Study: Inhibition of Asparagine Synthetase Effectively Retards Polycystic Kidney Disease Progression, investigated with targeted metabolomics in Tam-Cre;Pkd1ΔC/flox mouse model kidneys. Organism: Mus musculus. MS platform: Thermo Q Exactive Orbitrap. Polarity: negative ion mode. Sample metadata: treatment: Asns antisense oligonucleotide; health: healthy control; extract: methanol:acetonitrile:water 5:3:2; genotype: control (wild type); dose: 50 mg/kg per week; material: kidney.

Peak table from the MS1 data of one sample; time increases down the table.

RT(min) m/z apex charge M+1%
1.29 83.025 9.4e5 - -
1.29 126.965 5.2e5 - -
1.29 89.024 2.5e5 - -
1.29 151.040 1.9e5 - -
1.29 72.009 1.7e5 - -
1.30 115.051 2.8e5 - -
1.30 68.014 2.7e5 - -
1.30 97.041 1.5e5 - -
1.31 177.968 1.7e5 - -
1.31 99.020 1.4e5 - -
1.31 121.030 1.1e5 - -
1.32 126.965 5.1e5 - -
1.32 201.026 5.4e5 1 14
1.32 86.025 1.7e5 - -
1.32 120.032 1.2e5 - -
1.33 68.014 2.9e5 - -
1.33 113.036 1.7e5 - -
1.33 141.017 3.6e5 - -
1.33 151.040 1.8e5 - -
1.34 187.010 5.9e5 - -
1.34 201.026 5.7e5 - -
1.34 115.051 3.1e5 - -
1.34 94.981 1.0e5 - -
1.36 97.041 1.8e5 - -
1.36 75.009 4.1e5 - -
1.36 98.025 3.4e5 - -
1.36 68.014 3.1e5 - -
1.36 86.025 1.8e5 - -
1.36 113.036 1.7e5 - -
1.36 69.009 1.4e5 - -
1.36 109.041 1.3e5 - -
1.36 116.035 1.0e5 - -
1.37 126.965 5.2e5 - -
1.37 74.025 3.1e5 - -
1.37 151.040 1.8e5 - -
1.37 99.020 1.5e5 - -
1.37 217.018 1.5e5 1 12
1.37 121.030 9.7e4 - -
1.37 83.025 9.1e5 - -
1.37 85.004 1.7e5 - -
1.37 190.982 9.7e4 - -
1.38 172.994 6.0e5 - -
1.39 109.041 1.3e5 - -
1.39 115.051 2.8e5 - -
1.39 99.020 1.3e5 - -
1.39 120.032 1.1e5 - -
1.40 141.017 4.0e5 - -
1.40 189.007 8.7e4 - -
1.40 203.023 9.7e4 - -
1.41 113.036 1.7e5 1 6
1.41 86.025 1.7e5 - -
1.42 68.014 2.7e5 - -
1.42 109.041 1.1e5 - -
1.43 141.017 3.6e5 - -
1.43 97.041 1.6e5 - -
1.43 126.965 4.7e5 - -
1.43 99.020 1.4e5 - -
1.44 83.025 8.9e5 - -
1.44 98.025 2.9e5 - -
1.44 113.036 1.7e5 - -
1.45 80.917 4.0e5 - -
1.46 151.040 2.0e5 - -
1.47 86.025 1.6e5 - -
1.47 126.965 5.1e5 - -
1.47 127.001 3.1e5 - -
1.48 99.020 1.4e5 - -
1.48 121.030 9.8e4 - -
1.48 68.014 2.7e5 - -
1.48 97.041 1.6e5 - -
1.48 109.041 1.2e5 - -
1.49 141.017 3.7e5 - -
1.49 115.051 2.8e5 - -
1.49 83.025 8.1e5 - -
1.49 109.041 1.1e5 - -
1.49 121.030 1.0e5 - -
1.49 155.002 9.7e4 - -
1.49 132.923 8.8e4 - -
1.50 74.025 3.1e5 - -
1.50 120.032 1.2e5 - -
1.51 78.919 4.0e5 - -
1.52 74.025 3.3e5 - -
1.52 98.025 2.7e5 - -
1.52 193.070 1.4e5 - -
1.52 103.004 1.1e5 - -
1.52 141.017 3.3e5 - -
1.52 115.051 2.7e5 - -
1.53 97.041 1.5e5 - -
1.53 86.025 1.7e5 - -
1.53 291.992 7.7e4 1 16
1.54 120.032 1.2e5 - -
1.54 126.965 5.0e5 - -
1.54 113.036 1.7e5 - -
1.54 97.041 1.6e5 - -
1.55 99.020 1.2e5 - -
1.55 263.097 7.5e4 - -
1.56 80.917 4.2e5 - -
1.56 86.025 1.5e5 1 6
1.56 99.020 1.4e5 - -
1.57 115.051 2.9e5 - -
1.58 68.014 2.5e5 - -
